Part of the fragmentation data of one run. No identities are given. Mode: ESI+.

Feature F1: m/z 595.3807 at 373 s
small: 128.0451, 133.0918, 171.0644, 184.0684, 253.0105, 479.5164, 509.2714, 523.2915, 575.0327 | large: 595.3820

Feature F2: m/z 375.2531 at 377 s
small: 83.0854, 97.0648, 147.1168, 195.1293, 197.1349, 209.1430, 343.6798, 354.1287, 373.1620 | large: 375.2516

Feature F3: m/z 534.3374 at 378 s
small: 277.0973, 474.0060, 505.7808 | large: 89.0604, 133.0860, 495.3433, 531.3795, 531.8072, 532.3887, 534.3390

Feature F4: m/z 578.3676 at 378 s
small: 133.0832, 155.1016, 220.9664, 276.1560, 415.3168 | large: 307.2019, 497.5588, 575.4022, 576.4125, 578.3662

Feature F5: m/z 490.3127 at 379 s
small: 124.0779, 395.2357, 453.0188, 487.3091 | large: 89.0562, 133.0896, 487.3584, 487.8119, 488.3630, 490.3139

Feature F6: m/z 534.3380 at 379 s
small: 89.0649, 369.1927, 463.2166, 476.2853, 524.7980, 531.7665 | large: 133.0841, 531.3847, 532.4022, 534.3393

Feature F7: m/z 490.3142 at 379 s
small: 89.0617, 133.0869, 178.1151, 403.7255, 487.3057, 487.7939, 488.3134 | large: 487.3613, 488.3578, 490.3118

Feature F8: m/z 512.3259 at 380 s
small: 163.1395, 188.0994, 271.1833, 490.0421, 509.8018, 510.3891 | large: 89.0592, 509.3228, 510.3174, 512.3248

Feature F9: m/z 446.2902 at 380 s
small: 119.0865, 155.1017, 177.1113, 287.2026, 393.1944, 427.3545, 443.3275, 443.7913, 444.3441 | large: 446.2855

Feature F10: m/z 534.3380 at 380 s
small: 89.0458, 96.0172, 177.1138, 230.1460, 438.2390 | large: 272.1928, 531.3857, 531.8629, 532.3908, 534.3378

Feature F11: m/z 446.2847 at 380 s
small: 89.0513, 133.0843, 177.1144, 435.7977, 443.2780, 443.3345, 443.4623, 444.2753 | large: 444.3407, 446.2851

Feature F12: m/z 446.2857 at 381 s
small: 89.0585, 124.0781, 177.1103, 190.1146, 308.9617, 443.2944, 443.7777 | large: 443.3353, 444.3401, 446.2871

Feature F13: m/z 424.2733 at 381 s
small: 89.0601, 133.0868, 177.1143, 221.1427, 239.1452, 284.1499, 355.2314, 401.2349, 422.2681 | large: 424.2707

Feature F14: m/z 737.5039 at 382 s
small: 139.1140, 177.1107, 548.0399, 733.5647, 733.9772, 734.5459, 734.9415, 735.3768, 735.4637 | large: 737.5013

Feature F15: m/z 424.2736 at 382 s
small: 89.0593, 99.1206, 169.1778, 185.0989, 201.1546, 353.2155, 415.6955, 421.7611 | large: 133.0843, 424.2737

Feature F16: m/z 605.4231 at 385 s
small: 89.0589 | large: 605.4233

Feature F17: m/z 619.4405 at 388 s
small: 245.9362, 247.9333, 287.9481, 351.9637, 413.9772, 455.9863, 558.0154 | large: 477.9893, 540.0062, 619.4388

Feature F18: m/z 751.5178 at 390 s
small: 318.2051 | large: 751.5178

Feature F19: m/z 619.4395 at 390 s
small: 245.9360, 247.9330, 267.9431, 331.9550, 393.9724, 475.9946, 477.9872, 540.0079, 558.0173 | large: 619.4404

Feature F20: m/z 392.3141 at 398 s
small: 137.1269, 141.1621, 169.0521, 195.1198, 322.9452, 377.3317, 378.3387, 390.1600 | large: 390.3076, 392.3126

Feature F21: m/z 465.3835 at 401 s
small: 134.0890, 284.1801, 315.2806, 421.3560, 451.2532 | large: 89.0603, 133.0865, 177.1143, 195.1199, 283.1740

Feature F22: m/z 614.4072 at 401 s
large: 89.0597, 99.1209, 133.0834, 177.1099, 415.2544, 467.3045, 531.4615, 597.4625, 611.3743, 611.4158

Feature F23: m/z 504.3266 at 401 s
small: 264.1817, 350.9332, 427.1923, 493.2254 | large: 85.1027, 177.1134, 501.3759, 501.8201, 502.3825, 504.3279

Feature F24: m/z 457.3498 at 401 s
small: 155.0983, 164.1132, 177.1112, 186.1013, 207.1731, 238.0344, 253.0723, 365.1792, 438.3410 | large: 457.3489

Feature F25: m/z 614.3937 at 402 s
small: 188.1071, 415.2526, 598.4529, 611.8972, 612.7140 | large: 89.0589, 133.0874, 597.4618, 611.3810, 614.3942

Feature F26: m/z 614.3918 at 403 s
small: 133.0850, 177.1131, 283.1869, 411.2697, 435.3135, 553.4292, 611.8835, 612.3958 | large: 597.4611, 614.3914

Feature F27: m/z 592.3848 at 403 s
small: 133.0835, 177.1084, 188.1021, 243.1622, 323.2463, 589.3254, 589.9062 | large: 589.4301, 590.4326, 592.3817

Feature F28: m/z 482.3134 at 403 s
small: 139.0473, 220.9213, 235.1526, 313.3136, 466.3829 | large: 89.0581, 133.0862, 283.1746, 465.3775, 482.3147

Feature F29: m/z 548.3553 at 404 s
small: 89.0562, 184.1096, 298.0020, 315.3058, 319.2378, 328.1913, 442.9951 | large: 545.4014, 546.4080, 548.3538

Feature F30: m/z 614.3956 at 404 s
small: 89.0579, 90.0632, 99.1165, 175.1494, 327.1976, 597.4667 | large: 133.0836, 199.1308, 611.9086, 614.3918

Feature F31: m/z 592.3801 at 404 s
small: 89.0585, 133.0842, 177.1111, 315.2718, 409.3481, 446.1933, 547.3453 | large: 589.4280, 590.4264, 592.3774

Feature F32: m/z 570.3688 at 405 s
small: 89.0594, 90.0651, 133.0877, 371.2309, 554.4318, 560.8802, 567.8899, 568.3502, 568.6710 | large: 570.3666

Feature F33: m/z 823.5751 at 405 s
small: 300.1825, 303.1377, 308.1303, 509.2502, 528.3267, 553.3446, 727.4031, 820.6378, 821.4344 | large: 823.5820

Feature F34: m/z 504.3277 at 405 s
small: 89.0612, 177.1128, 221.1355, 289.1659, 501.3100, 501.8153 | large: 133.0849, 501.3750, 502.3804, 504.3293

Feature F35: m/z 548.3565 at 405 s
small: 89.0553, 131.0695, 133.0808, 207.1730, 529.7675, 533.9827, 545.3171 | large: 545.3993, 546.3992, 548.3553

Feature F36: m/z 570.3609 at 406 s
large: 89.0599, 133.0844, 265.1725, 265.9854, 327.1997, 427.2414, 482.8483, 532.3196, 553.4506, 554.4270

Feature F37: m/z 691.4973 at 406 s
small: 295.2276, 399.3193, 593.3916, 661.7609, 687.9473, 688.9399, 689.4867 | large: 688.4354, 689.4427, 691.4941

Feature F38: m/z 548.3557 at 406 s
small: 85.1037, 89.0596, 133.0850, 177.1121, 545.8754, 546.3545, 546.3989 | large: 545.3553, 545.4033, 548.3563

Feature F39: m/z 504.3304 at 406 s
small: 85.0993, 99.1185, 133.0873, 175.1044, 178.1155, 247.0988, 501.8197 | large: 501.3775, 502.3778, 504.3268

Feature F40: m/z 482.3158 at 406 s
small: 83.0859, 85.1015, 89.0596, 111.0735, 465.3709, 480.3201 | large: 103.0751, 133.0864, 479.8080, 482.3150

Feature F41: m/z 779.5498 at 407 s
small: 89.0578, 133.1053, 560.2757, 560.6380, 667.4501, 714.9553, 746.5122, 775.4918 | large: 775.9877, 779.5553

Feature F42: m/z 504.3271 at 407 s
small: 89.0583, 133.0820, 177.1138, 199.1272, 327.2039, 413.7719, 502.3152 | large: 501.3745, 502.3806, 504.3259

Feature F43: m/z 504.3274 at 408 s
small: 89.0585, 133.0835, 177.1151, 459.7968, 482.3096, 501.8196, 502.3419 | large: 501.3789, 502.3781, 504.3285

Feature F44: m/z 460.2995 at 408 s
small: 133.0877, 225.0475, 283.0344, 299.0708, 395.2079, 457.2892 | large: 89.0589, 457.3519, 458.3640, 460.3028

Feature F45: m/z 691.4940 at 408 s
small: 90.0641, 99.1202, 193.0760, 232.1128, 258.1568, 309.2954, 594.9636, 688.4485 | large: 687.9385, 691.4959

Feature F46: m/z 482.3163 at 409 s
small: 89.0591, 133.0854, 162.1089, 177.1129, 183.0755, 225.0461, 245.1560, 283.1844, 480.4080 | large: 482.3136

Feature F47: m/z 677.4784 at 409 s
small: 144.0781, 441.2796, 445.6780, 519.3262, 599.8878, 606.4966, 615.4181, 651.3918, 674.0170 | large: 677.4836

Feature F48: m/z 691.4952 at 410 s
small: 129.0884, 289.1769, 323.2585, 623.3816, 647.0516, 688.9712 | large: 687.9474, 688.4397, 689.4477, 691.4972

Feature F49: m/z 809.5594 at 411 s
small: 304.1155, 315.1601, 368.2548, 423.1779, 570.3531, 612.1542, 762.8922, 806.5211, 806.6066 | large: 809.5604

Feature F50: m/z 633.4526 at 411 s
small: 133.0875, 406.9106, 474.3062, 481.2785, 512.3134, 591.3779, 631.4822, 631.9067 | large: 631.4032, 633.4578

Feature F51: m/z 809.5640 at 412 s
small: 342.9806, 351.0674, 395.3684, 710.1187, 789.2138, 805.5703, 805.6118, 806.9677, 807.5112 | large: 809.5596

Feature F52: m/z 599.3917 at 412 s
small: 133.0827, 155.0975, 271.2920, 568.2772, 574.0357, 596.3898, 596.4656, 597.3765, 597.4140 | large: 599.3853

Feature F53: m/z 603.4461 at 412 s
small: 107.0674, 133.0877, 209.1266, 283.2574, 599.3824 | large: 599.8926, 600.3900, 600.8915, 601.4233, 603.4449

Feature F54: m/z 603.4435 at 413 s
small: 89.0615, 155.1005, 283.2676, 325.2612, 548.8090, 600.8829, 601.3850 | large: 599.8900, 600.3910, 603.4460

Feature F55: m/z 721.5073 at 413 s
small: 227.0596, 228.0926, 283.2693, 638.2543, 717.9678, 718.4645, 719.3984, 719.4413, 719.4888 | large: 721.5069

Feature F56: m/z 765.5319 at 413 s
small: 153.1272, 253.1102, 303.7349, 479.3209, 569.3282, 619.8509, 761.4826, 763.4227, 763.4798 | large: 765.5331

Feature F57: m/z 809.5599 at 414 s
small: 133.1071, 355.0639, 496.7920, 599.3810, 805.6608, 806.5256, 806.6012, 807.4329, 807.5104 | large: 809.5581

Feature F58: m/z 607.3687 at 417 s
small: 210.1161, 315.3005, 603.4257, 605.4573 | large: 89.0608, 133.0883, 283.2622, 604.4498, 605.4038, 607.3684

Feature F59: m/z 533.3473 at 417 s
small: 87.0445, 113.1297, 133.0878, 183.2136, 221.1429, 309.2808, 531.3325, 531.3685, 531.8420 | large: 533.3485

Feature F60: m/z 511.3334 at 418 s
small: 89.0605, 134.0903, 146.0893, 169.1908, 177.1091, 178.1260, 494.3091, 509.8179 | large: 509.3273, 511.3329

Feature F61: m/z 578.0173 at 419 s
large: 89.0612, 133.0849, 177.1142, 283.2632, 309.2780, 575.3630, 575.4059, 575.8635, 576.3622, 578.0139

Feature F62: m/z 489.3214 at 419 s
small: 131.0676, 183.2158, 216.9542, 315.2318, 349.1637, 442.9433, 486.3019, 487.2958 | large: 133.0883, 489.3210

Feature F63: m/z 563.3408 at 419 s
small: 469.3169, 555.7764, 559.4303, 560.3629, 561.3807 | large: 133.0856, 283.2625, 560.4161, 561.4273, 563.3420

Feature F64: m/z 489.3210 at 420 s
small: 123.1232, 133.0818, 167.1344, 191.0787, 443.1124, 448.3580, 486.3112, 487.3196 | large: 487.3531, 489.3208

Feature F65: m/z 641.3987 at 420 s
small: 133.0833, 177.1101, 283.2591, 310.2809, 500.3017, 638.3876, 639.3955 | large: 89.0591, 309.2784, 641.3968

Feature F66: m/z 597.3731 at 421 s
small: 133.0883, 243.1526, 389.2137, 397.3357, 578.0140, 594.3769 | large: 89.0578, 309.2742, 310.2844, 597.3742

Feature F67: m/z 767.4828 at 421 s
small: 131.0770, 177.1131, 283.2624, 284.2683, 563.3274, 619.3862, 620.3846, 764.4738 | large: 765.5338, 767.4771

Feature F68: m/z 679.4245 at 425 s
small: 133.0828, 177.1073, 221.1345, 333.1873, 656.3920, 676.4257, 676.9427 | large: 283.2638, 677.4805, 679.4265

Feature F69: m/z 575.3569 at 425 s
small: 89.0604, 101.0578, 177.1123, 244.1208, 277.1415, 572.8272 | large: 309.2780, 572.3443, 573.4003, 575.3585

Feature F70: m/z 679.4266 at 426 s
small: 284.2664, 310.2709, 331.7067, 443.2323, 611.3523, 676.9455, 677.3212 | large: 283.2640, 677.4795, 679.4274

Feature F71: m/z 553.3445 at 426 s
small: 89.0571, 97.1025, 133.0869, 195.1173, 251.0840, 295.1766, 550.3456, 551.3387 | large: 309.2759, 553.3458

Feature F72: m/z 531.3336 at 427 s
small: 125.1356, 131.1025, 333.1872, 402.2538 | large: 89.0589, 133.0854, 309.2821, 529.3340, 529.4052, 531.3336

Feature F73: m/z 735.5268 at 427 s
small: 142.9432, 301.3056, 312.9224, 702.4556, 731.4670, 732.4899, 733.4481, 733.5197, 733.9594 | large: 735.5232

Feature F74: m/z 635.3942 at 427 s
small: 184.0908, 327.2016, 424.4757, 597.8708, 606.9030, 613.1885, 632.9252 | large: 283.2630, 633.4567, 635.4001

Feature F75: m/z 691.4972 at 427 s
small: 177.1117, 218.1292, 263.0820, 264.2004, 687.4772, 688.4121, 688.4645, 689.4297, 689.4721 | large: 691.4968

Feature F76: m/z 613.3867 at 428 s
small: 89.0598, 177.1092, 221.1431, 284.2726, 485.7742, 610.3807, 610.8849 | large: 283.2656, 611.4009, 613.3893

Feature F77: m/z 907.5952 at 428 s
small: 159.0277, 193.1306, 309.2846, 540.3572, 594.2658, 769.9099, 903.6539, 904.5418, 905.5735 | large: 907.5944

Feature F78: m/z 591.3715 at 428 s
small: 89.0621, 177.1062, 239.1574, 283.2634, 284.2797, 309.2687, 588.3677 | large: 411.3586, 589.4304, 591.3735

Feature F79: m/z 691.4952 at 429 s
small: 85.0962, 125.1001, 225.0902, 489.1880, 660.3653, 687.7123, 688.4711, 689.4042, 689.4703 | large: 691.4984

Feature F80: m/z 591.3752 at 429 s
small: 219.0597, 251.0809, 283.2552, 310.2722, 411.3627, 412.3595, 441.2769, 531.8442 | large: 589.4293, 591.3746

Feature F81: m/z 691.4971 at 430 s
small: 309.2868, 489.5953, 525.2731, 687.4410, 687.4769, 687.9602, 688.4189, 688.4639, 689.4700 | large: 691.4970

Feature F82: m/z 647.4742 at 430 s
small: 177.1006, 223.1319, 547.8718, 592.8740, 632.4969, 644.0074, 644.4496, 645.2258, 645.4055 | large: 647.4712

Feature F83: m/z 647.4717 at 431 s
small: 275.2436, 604.3398, 611.2582, 644.0305, 644.4409, 644.7054, 644.8866, 645.3853, 645.4354 | large: 647.4713

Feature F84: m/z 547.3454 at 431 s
small: 85.1124, 89.0591, 117.0911, 119.0895, 199.0557, 463.6807, 544.8785 | large: 283.2664, 545.4050, 547.3468

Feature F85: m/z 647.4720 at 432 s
small: 133.0837, 184.0632, 265.1522, 307.2733, 308.2260, 627.4531, 644.4384, 645.4058, 645.4714 | large: 647.4698

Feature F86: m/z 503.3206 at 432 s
small: 89.0593, 102.0676, 131.0692, 133.0827, 266.1899, 302.1608, 309.2830 | large: 283.2609, 501.3737, 503.3266

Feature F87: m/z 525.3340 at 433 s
small: 115.0713, 133.0835, 283.2471, 293.2320, 341.3054, 410.3675, 462.9332, 523.0231 | large: 523.3366, 525.3397

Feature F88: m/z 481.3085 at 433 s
small: 186.0983, 479.3033 | large: 89.0605, 283.2642, 298.1812, 310.3152, 401.3543, 425.1631, 437.1636, 481.3095

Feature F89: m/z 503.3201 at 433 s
small: 103.0738, 177.1152, 219.1393, 265.2538, 331.1771, 501.3262 | large: 133.0884, 283.2653, 501.3681, 503.3212

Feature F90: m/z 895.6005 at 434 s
small: 191.1069, 284.2644, 429.2654, 530.8372, 575.3937, 585.3405, 876.5538, 893.0421, 893.5286 | large: 895.6041

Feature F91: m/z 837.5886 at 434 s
small: 287.1478, 341.2037, 383.2368, 794.8462, 833.5383, 834.5824, 834.6484, 835.4366, 835.5436 | large: 837.5939

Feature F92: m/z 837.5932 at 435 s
small: 197.1161, 280.2124, 310.2873, 496.3374, 585.4179, 651.5414, 833.5115, 834.0309, 835.5492 | large: 837.5909

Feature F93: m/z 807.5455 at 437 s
small: 551.3120, 735.3125, 774.4963, 790.3767, 804.5447, 805.0169, 805.1628, 805.4772, 805.5240 | large: 807.5464

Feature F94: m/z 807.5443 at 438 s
small: 184.0728, 301.8703, 333.1784, 373.7907, 762.4678, 803.5309, 803.9984, 805.0182, 806.0106 | large: 807.5409

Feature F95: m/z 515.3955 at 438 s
small: 91.0722, 177.1195, 197.2011, 286.7192, 363.2264, 375.1995, 471.3375, 512.3839, 513.3592 | large: 515.3925

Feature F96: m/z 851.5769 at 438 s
small: 342.1585, 487.4148, 540.3636, 618.3714, 720.4238, 821.9852, 848.5409, 849.0516, 849.5617 | large: 851.5690

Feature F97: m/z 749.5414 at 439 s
small: 89.0594, 205.0516, 252.0493, 288.8711, 351.2477, 364.9377, 515.3235, 674.1679, 702.9119 | large: 749.5390

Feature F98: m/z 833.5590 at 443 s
small: 137.0552, 301.2856, 559.2430, 617.4252, 729.4802, 818.2852, 829.5997, 830.1461, 831.5612 | large: 833.5600

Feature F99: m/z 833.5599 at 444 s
small: 247.1618, 260.1214, 299.0815, 305.2344, 512.3041, 551.3424, 675.7599, 829.6898, 830.0365 | large: 833.5580

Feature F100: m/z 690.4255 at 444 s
small: 343.8629, 658.9062, 687.9216 | large: 133.0865, 311.2966, 686.9387, 687.4531, 688.4227, 688.7725, 690.4203
